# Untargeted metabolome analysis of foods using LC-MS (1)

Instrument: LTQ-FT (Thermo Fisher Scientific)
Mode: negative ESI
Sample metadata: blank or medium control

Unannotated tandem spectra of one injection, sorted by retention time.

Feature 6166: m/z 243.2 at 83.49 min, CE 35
92.9|6
181.2|15
183.2|10
197.2|58
199.1|24
207.2|13
223.1|8
225.1|100
225.9|16
227.3|8

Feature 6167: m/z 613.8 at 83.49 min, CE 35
225.5|22
371.2|31
430.9|16
479.2|21
488.4|19
505.2|29
521.2|14
534.0|25
538.9|20
545.0|20
546.3|35
567.1|42
568.3|100
569.5|14
570.4|38
571.7|33
595.1|53
612.0|41

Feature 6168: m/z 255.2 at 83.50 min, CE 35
141.0|6
167.3|4
169.3|3
171.1|5
183.2|10
211.2|82
213.3|4
225.4|6
226.3|4
237.1|100
237.9|7
239.3|4
240.1|5

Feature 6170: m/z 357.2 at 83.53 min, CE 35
271.2|4
313.3|4
323.3|13
339.3|100
341.3|14

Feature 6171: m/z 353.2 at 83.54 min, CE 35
223.4|5
241.2|3
259.2|21
309.3|4
311.0|4
325.3|4
335.3|100
336.3|4
337.4|24

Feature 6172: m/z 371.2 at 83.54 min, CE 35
241.0|4
277.3|3
311.3|5
313.2|5
327.3|4
353.3|100
355.3|5

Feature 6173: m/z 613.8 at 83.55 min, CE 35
229.0|24
268.1|28
333.1|16
357.2|15
455.4|16
471.3|17
474.0|20
483.2|17
527.6|17
529.5|23
551.8|24
567.4|59
571.4|42
578.1|27
583.8|18
595.1|100
595.8|58
596.7|57

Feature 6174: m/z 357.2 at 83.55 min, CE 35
187.3|5
203.0|4
243.2|4
269.3|5
271.4|7
284.3|5
285.1|9
286.4|5
300.4|4
313.3|3
314.4|7
323.4|3
324.3|15
339.4|59
340.3|100
341.4|10
342.3|5
343.1|4

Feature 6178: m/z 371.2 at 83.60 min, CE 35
269.1|3
297.5|3
311.4|9
325.1|5
327.2|11
352.7|15
353.4|100

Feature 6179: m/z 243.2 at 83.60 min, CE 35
92.9|3
169.0|6
181.1|14
183.2|5
197.2|45
199.1|16
207.2|5
225.2|100
226.1|13
227.2|8
243.1|4

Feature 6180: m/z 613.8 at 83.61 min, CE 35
199.2|20
311.7|18
365.0|16
377.1|17
411.4|19
458.9|17
513.6|15
545.2|29
551.9|20
553.5|41
567.6|13
570.0|44
576.2|18
577.6|36
581.3|26
591.4|34
595.2|100
596.3|73

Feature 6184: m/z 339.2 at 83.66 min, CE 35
182.9|17
295.2|6
321.3|100
323.3|15

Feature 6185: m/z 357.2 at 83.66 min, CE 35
257.2|3
285.4|5
286.2|4
298.4|4
313.4|3
314.1|5
315.4|6
323.2|4
324.1|7
339.3|56
340.3|100
341.6|8
342.3|5

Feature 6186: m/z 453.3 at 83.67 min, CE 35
349.6|3
391.5|6
393.1|6
407.4|100
409.2|6
435.1|14

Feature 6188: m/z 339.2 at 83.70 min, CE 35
183.0|32
321.3|100
323.3|27

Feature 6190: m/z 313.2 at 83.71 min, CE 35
183.2|9
185.1|10
197.2|10
199.3|11
213.1|3
251.4|28
252.8|5
253.4|6
265.2|5
267.3|9
268.5|3
269.1|17
295.3|100

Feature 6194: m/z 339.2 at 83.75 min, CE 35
182.9|18
184.0|4
295.2|4
321.3|100
323.3|10

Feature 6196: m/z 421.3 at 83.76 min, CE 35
151.0|6
251.2|6
307.4|10
319.5|6
325.3|28
339.1|23
341.3|8
353.9|8
355.3|10
357.2|38
359.5|9
363.3|7
375.1|44
377.5|28
403.3|100
404.2|18
407.0|8
410.3|9

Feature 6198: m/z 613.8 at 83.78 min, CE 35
185.0|18
327.6|31
359.8|27
411.4|14
413.5|12
414.7|11
498.2|18
508.1|10
525.3|14
567.2|35
568.3|12
569.0|11
570.4|16
571.7|16
576.9|78
577.8|17
583.8|11
595.1|100

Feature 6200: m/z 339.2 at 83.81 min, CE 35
183.0|18
184.0|3
295.2|5
321.2|100
323.3|16

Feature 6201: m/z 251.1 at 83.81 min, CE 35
96.9|5
124.1|16
125.1|10
141.1|32
169.2|8
177.0|6
179.7|4
183.2|25
195.3|20
197.4|4
207.1|32
208.0|23
209.2|16
215.0|10
221.8|3
223.1|48
233.2|50
251.1|100

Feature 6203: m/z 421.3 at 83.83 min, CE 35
153.0|7
274.1|11
304.8|7
325.3|33
327.3|9
339.2|72
341.3|26
349.1|6
352.8|7
356.8|11
357.4|94
375.1|31
376.0|13
377.3|13
384.6|7
385.3|13
403.4|100
415.2|11

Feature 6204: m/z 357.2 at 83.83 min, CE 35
229.2|4
243.1|4
244.2|3
270.0|5
271.6|11
285.4|3
286.4|3
297.3|3
300.0|6
301.2|5
311.5|5
313.8|7
323.4|10
324.3|14
339.3|74
340.3|100
341.3|20
342.3|10

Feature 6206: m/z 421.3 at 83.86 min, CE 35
197.2|4
237.0|4
319.3|5
321.3|8
325.4|19
339.2|6
341.4|10
353.7|10
357.3|72
359.5|4
369.9|8
375.1|29
377.2|12
378.0|9
388.9|6
403.3|100
404.1|11
421.0|5

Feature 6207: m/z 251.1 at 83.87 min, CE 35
97.1|14
113.1|11
141.0|10
155.0|11
169.2|13
183.2|42
195.2|21
205.0|13
206.1|18
207.0|35
208.2|10
209.2|47
211.3|10
223.2|15
231.1|12
233.0|48
235.5|13
251.2|100

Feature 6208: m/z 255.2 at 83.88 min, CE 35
94.9|3
111.0|4
112.7|4
141.3|11
155.0|4
181.1|10
183.2|7
191.3|4
195.4|4
197.2|4
209.3|5
211.2|86
225.2|10
227.2|7
237.1|100
238.0|7
238.9|6

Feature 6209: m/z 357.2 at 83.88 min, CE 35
341.3|100
343.3|8

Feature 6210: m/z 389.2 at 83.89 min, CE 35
175.0|4
213.3|5
243.1|5
303.4|3
353.5|9
369.1|5
371.3|100
372.6|15
373.5|5

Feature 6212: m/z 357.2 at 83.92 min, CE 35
243.3|3
285.2|3
323.3|12
339.3|100
341.3|15

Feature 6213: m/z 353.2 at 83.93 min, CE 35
241.4|4
259.3|11
309.2|4
311.2|4
317.3|4
334.7|7
335.4|100
337.3|22

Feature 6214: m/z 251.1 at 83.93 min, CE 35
81.0|10
83.1|7
96.1|7
96.7|5
141.2|5
149.4|5
153.0|5
160.9|5
169.3|4
183.1|28
193.1|5
197.2|21
207.0|18
208.0|26
209.1|37
223.3|33
233.1|100
251.1|62

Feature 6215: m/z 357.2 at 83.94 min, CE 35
325.3|6
340.3|13
341.3|100
343.3|12

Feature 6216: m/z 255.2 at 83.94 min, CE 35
96.8|3
141.1|5
171.1|7
183.1|5
197.0|5
209.3|3
211.2|52
213.1|4
227.4|3
237.2|100

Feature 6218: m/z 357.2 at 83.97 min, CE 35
257.2|4
285.3|6
299.2|3
323.3|11
339.3|100
341.2|14

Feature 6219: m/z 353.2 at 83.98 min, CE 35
183.1|3
197.1|3
239.1|4
241.2|5
259.2|14
309.2|13
335.3|100
337.3|21

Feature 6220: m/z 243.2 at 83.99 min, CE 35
174.8|5
181.3|5
197.3|49
199.1|20
207.1|12
225.1|100
225.9|29
227.1|14

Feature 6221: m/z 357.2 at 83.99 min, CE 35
315.6|3
325.5|4
340.5|8
341.3|100
342.9|10

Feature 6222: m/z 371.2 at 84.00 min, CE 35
241.2|7
243.3|11
271.3|4
277.4|3
309.2|5
325.2|4
327.0|4
335.2|4
353.3|100
355.4|3

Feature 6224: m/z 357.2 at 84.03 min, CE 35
285.2|4
299.3|4
313.3|6
323.4|11
339.4|100
341.3|13

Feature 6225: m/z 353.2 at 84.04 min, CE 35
259.3|17
283.5|6
307.2|5
309.4|5
317.2|5
335.3|100
336.3|4
337.4|27

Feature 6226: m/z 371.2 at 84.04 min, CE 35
277.3|4
309.3|9
325.4|6
327.1|9
335.3|7
343.3|4
353.3|100
367.3|4
371.4|5

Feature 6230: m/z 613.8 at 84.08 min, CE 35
339.3|34
471.2|14
498.4|13
525.2|13
529.2|23
540.7|23
551.5|17
566.5|30
567.3|34
568.1|45
568.9|34
591.0|19
591.7|26
594.7|34
595.5|22
596.1|100
598.7|47
607.1|13

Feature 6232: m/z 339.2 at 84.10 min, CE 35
183.0|22
184.0|3
275.2|4
295.3|9
321.3|100
323.4|16

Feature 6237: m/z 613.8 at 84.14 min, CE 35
197.1|17
413.8|17
418.7|39
428.2|26
443.1|11
478.1|39
494.2|16
517.4|12
523.2|56
525.4|28
547.1|31
553.7|19
567.3|11
568.2|19
570.0|34
572.8|14
577.2|13
595.2|100

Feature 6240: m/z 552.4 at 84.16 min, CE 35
204.0|9
220.1|10
222.0|26
317.4|17
340.0|11
412.2|14
439.3|9
443.8|32
456.4|56
482.0|10
506.2|100
507.3|11
512.9|17
516.1|53
524.2|17
534.0|31
534.8|9
535.5|24

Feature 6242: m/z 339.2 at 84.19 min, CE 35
183.0|25
184.0|4
279.3|3
295.3|7
321.3|100
323.2|18

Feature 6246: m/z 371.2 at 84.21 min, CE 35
243.2|7
257.1|4
277.2|4
311.3|5
313.2|5
335.2|6
339.4|4
353.2|100
355.1|4

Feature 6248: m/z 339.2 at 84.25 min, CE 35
183.1|15
275.4|3
295.4|12
321.3|100
323.3|22

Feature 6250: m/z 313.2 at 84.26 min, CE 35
183.3|9
185.0|11
197.3|27
199.2|6
213.1|8
227.2|8
241.3|4
251.4|52
253.4|18
267.3|19
268.5|8
269.3|35
285.2|8
287.0|3
293.5|9
294.8|32
295.4|100
298.3|7

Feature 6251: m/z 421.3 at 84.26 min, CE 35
227.1|7
265.1|13
283.1|8
289.2|8
307.2|8
325.3|65
339.3|37
343.4|11
353.3|18
357.3|88
359.4|10
367.1|8
374.8|36
377.5|42
393.3|16
403.2|100
404.1|9
405.7|10

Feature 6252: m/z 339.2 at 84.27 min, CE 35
183.1|14
239.2|3
295.3|10
321.3|100
323.3|20

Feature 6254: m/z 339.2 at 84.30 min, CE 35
183.0|19
295.2|12
321.2|100
323.3|15

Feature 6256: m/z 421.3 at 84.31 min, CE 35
152.8|8
154.8|7
301.4|6
321.6|9
324.1|4
325.4|27
339.4|25
353.0|14
357.3|70
359.6|11
363.3|5
373.1|14
374.8|28
377.1|12
384.8|12
389.4|13
402.6|6
403.4|100

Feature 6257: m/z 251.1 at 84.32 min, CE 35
104.9|4
111.0|3
137.1|4
160.8|5
169.1|5
183.2|8
185.2|2
195.2|13
207.0|30
209.2|29
210.2|2
222.0|5
223.1|26
232.2|4
233.1|63
251.1|100

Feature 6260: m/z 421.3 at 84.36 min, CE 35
321.3|6
322.2|18
323.4|7
325.4|28
336.1|8
339.6|29
353.3|11
357.4|100
359.6|9
362.1|6
375.2|19
377.5|16
380.1|5
385.3|17
388.3|6
389.3|12
403.2|87
404.3|18

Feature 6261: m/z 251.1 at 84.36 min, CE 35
122.8|5
137.1|22
141.0|6
150.3|4
179.4|10
181.1|8
183.2|16
193.4|3
195.2|24
207.0|42
209.2|51
214.6|7
220.2|10
222.1|15
223.2|22
232.0|4
233.1|100
251.2|63

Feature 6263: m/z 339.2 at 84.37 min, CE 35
185.0|4
199.0|6
295.2|7
297.1|8
309.4|3
322.8|15
323.4|100
325.2|13

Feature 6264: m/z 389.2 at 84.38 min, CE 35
159.2|5
177.0|4
199.2|5
213.2|9
313.3|4
329.3|3
343.3|11
355.1|4
370.2|10
371.3|100
372.3|11
373.3|13

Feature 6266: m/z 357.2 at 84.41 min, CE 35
257.3|3
313.4|3
323.2|13
339.4|100
341.4|9

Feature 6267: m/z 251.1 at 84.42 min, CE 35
96.7|4
151.1|8
152.9|4
155.2|10
165.1|5
166.9|8
183.0|43
195.1|38
207.4|17
209.3|43
223.1|25
225.2|4
233.2|36
251.2|100

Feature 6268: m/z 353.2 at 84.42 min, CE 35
183.0|3
257.2|4
259.1|16
309.2|11
310.8|4
335.4|100
336.6|6
337.3|7

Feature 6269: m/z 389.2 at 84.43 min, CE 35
143.1|3
158.9|9
177.0|4
199.2|9
213.2|10
243.3|4
278.7|3
295.1|4
303.4|3
343.2|4
345.2|7
353.1|11
354.3|6
356.3|10
369.9|3
371.3|100
372.3|9
373.4|14

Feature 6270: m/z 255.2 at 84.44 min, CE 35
97.0|5
183.2|4
211.2|100
219.9|3
237.2|94
238.2|9
251.3|4

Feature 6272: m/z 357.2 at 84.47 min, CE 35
285.3|4
287.2|3
313.2|7
323.4|15
339.3|100
341.3|15

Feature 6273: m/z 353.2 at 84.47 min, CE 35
182.9|4
259.4|19
277.4|3
307.3|4
317.4|4
335.3|100
337.2|26

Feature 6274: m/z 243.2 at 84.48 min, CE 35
75.2|3
92.5|13
170.0|5
179.4|4
181.2|15
183.0|6
197.1|43
199.1|45
204.9|7
225.1|100
225.9|51
227.1|47
227.9|3

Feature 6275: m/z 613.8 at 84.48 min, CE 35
287.6|17
317.8|15
333.4|57
389.1|14
499.3|18
517.4|16
518.6|19
520.8|23
553.6|13
567.2|100
567.9|15
569.3|34
570.4|15
578.3|27
595.3|39
596.4|48
598.3|18
599.7|52

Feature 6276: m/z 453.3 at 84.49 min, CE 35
407.4|100
408.8|5
417.2|3
434.5|4
435.3|16

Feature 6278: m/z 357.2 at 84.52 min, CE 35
269.1|3
271.2|3
313.4|4
323.3|15
339.3|100
341.2|18

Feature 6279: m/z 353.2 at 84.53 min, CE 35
183.1|4
241.1|5
259.3|22
309.4|5
317.2|4
335.2|100
337.3|17

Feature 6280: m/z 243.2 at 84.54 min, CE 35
75.2|4
145.3|3
155.1|4
169.2|5
181.1|16
183.1|16
197.2|36
199.1|30
202.9|4
207.1|9
223.5|5
225.2|100
226.1|6
227.1|33

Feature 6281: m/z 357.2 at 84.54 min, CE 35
230.3|3
231.6|5
244.0|5
257.0|3
271.0|4
299.2|3
314.3|11
321.8|4
323.6|8
324.4|18
339.3|42
340.4|100
341.2|7
342.3|15
343.2|5

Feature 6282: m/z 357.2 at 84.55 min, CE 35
340.5|8
341.3|100
343.3|7

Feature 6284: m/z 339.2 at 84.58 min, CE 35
297.2|10
323.2|100
325.4|6
